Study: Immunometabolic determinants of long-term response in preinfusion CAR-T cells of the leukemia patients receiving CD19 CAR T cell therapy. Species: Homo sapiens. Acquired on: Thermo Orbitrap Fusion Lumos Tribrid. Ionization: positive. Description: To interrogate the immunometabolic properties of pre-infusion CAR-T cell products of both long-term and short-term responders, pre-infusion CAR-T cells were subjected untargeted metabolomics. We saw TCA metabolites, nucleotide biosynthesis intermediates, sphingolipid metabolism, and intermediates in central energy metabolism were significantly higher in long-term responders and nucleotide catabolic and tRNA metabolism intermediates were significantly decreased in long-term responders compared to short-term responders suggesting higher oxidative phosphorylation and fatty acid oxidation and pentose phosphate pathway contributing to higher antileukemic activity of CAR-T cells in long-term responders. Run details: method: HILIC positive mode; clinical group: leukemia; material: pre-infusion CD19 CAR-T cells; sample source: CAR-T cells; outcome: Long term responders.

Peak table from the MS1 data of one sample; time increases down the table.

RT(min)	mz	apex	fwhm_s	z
6.55	666.7608	1.2e5	4	-
6.55	700.7576	1.1e5	4	-
6.55	702.7556	1.1e5	4	-
6.55	582.7719	1.1e5	4	-
6.55	232.0738	1.0e5	6	-
6.55	486.7919	9.8e4	3	-
6.55	588.8605	9.4e4	4	-
6.55	486.8372	9.4e4	4	-
6.55	190.9121	9.3e4	5	-
6.55	190.9256	8.9e4	4	-
6.56	114.8928	8.7e5	6	-
6.56	178.2850	6.4e5	5	-
6.56	708.8281	5.3e5	4	1
6.56	290.8838	4.0e5	6	-
6.56	178.8735	3.3e5	6	-
6.56	139.9146	3.2e5	11	-
6.56	165.9303	2.8e5	6	-
6.56	220.9016	2.3e5	5	-
6.56	79.9896	2.0e5	6	-
6.56	116.8908	1.8e5	5	-
6.56	166.9507	1.4e5	5	-
6.56	212.8701	1.3e5	5	-
6.56	206.9820	1.1e5	5	-
6.56	416.8552	1.0e5	4	-
6.57	233.0789	4.0e5	9	-
6.57	516.8711	1.5e5	5	-
6.57	531.8242	1.3e5	4	-
6.57	557.9350	1.2e5	6	-
6.57	109.9166	1.2e5	5	-
6.57	190.0033	1.2e5	6	-
6.57	374.8274	1.2e5	5	-
6.57	202.0887	9.8e4	5	-
6.58	496.9004	3.2e5	7	-
6.58	402.0982	3.1e5	6	-
6.58	157.0455	2.0e5	7	-
6.58	314.8984	1.7e5	8	-
6.58	473.1352	1.6e5	2	-
6.59	294.9296	4.0e5	9	-
6.59	195.0531	3.1e5	4	-
6.59	345.1309	1.9e5	9	-
6.59	212.8519	1.4e5	9	-
6.59	400.9213	1.2e5	3	-
6.59	242.0789	1.1e5	6	-
6.59	377.0962	8.8e4	8	-
6.60	203.2230	2.2e5	10	-
6.60	376.9311	1.5e5	9	-
6.60	274.9099	1.3e5	9	-
6.60	189.0524	1.1e5	9	-
6.61	202.9692	3.1e5	6	-
6.61	296.9281	1.5e5	5	-
6.62	284.9724	1.4e5	4	-
6.62	176.1394	1.2e5	6	-
6.63	160.9013	2.2e5	6	-
6.63	213.0231	1.1e5	4	-
6.63	346.0066	1.0e5	5	-
6.63	278.9539	9.9e4	12	-
6.64	129.1022	3.1e5	10	-
6.64	194.8549	1.5e5	7	-
6.65	96.0443	3.2e5	30	-
6.65	95.0603	2.9e5	69	-
6.65	106.0862	2.1e5	9	-
6.65	157.0971	5.9e5	6	1
6.66	122.0964	7.5e5	50	-
6.66	90.0913	3.2e5	51	-
6.66	101.0709	2.6e5	19	-
6.67	175.9852	1.1e5	11	-
6.67	158.1539	1.0e5	19	-
6.68	139.9878	1.9e5	15	-
6.68	248.0296	1.8e5	9	-
6.68	264.1595	1.4e5	18	-
6.68	324.1837	1.1e5	18	-
6.68	91.0502	1.0e5	9	-
6.68	72.0443	9.2e4	23	-
6.69	83.0603	7.3e5	7	-
6.70	97.0759	4.3e5	5	-
6.71	131.1178	9.4e5	20	-
6.71	157.9746	2.0e5	13	-
6.71	96.9217	1.8e5	9	-
6.73	202.0483	9.5e4	10	-
6.74	178.1227	9.9e4	20	-
6.74	175.0012	9.4e4	14	-
6.75	97.0759	4.4e5	8	-
6.75	114.1106	1.2e5	23	-
6.76	262.9816	1.2e5	8	-
6.76	127.1397	6.2e5	3	-
6.76	96.0443	3.3e5	14	-
6.76	104.0706	3.2e5	15	-
6.77	115.0865	7.2e5	3	-
6.77	104.9923	6.8e5	9	-
6.77	122.0812	6.6e5	11	-
6.77	90.0913	3.5e5	9	-
6.77	81.1343	2.7e5	3	-
6.77	201.1234	2.2e5	126	1
6.77	165.0509	1.7e5	14	-
6.77	162.9069	1.6e5	12	-
6.77	119.0896	1.4e5	19	-
6.77	288.0874	1.3e5	13	-
6.77	317.0334	1.2e5	10	-
6.77	408.1799	1.1e5	16	-
6.77	123.0998	9.3e4	20	-
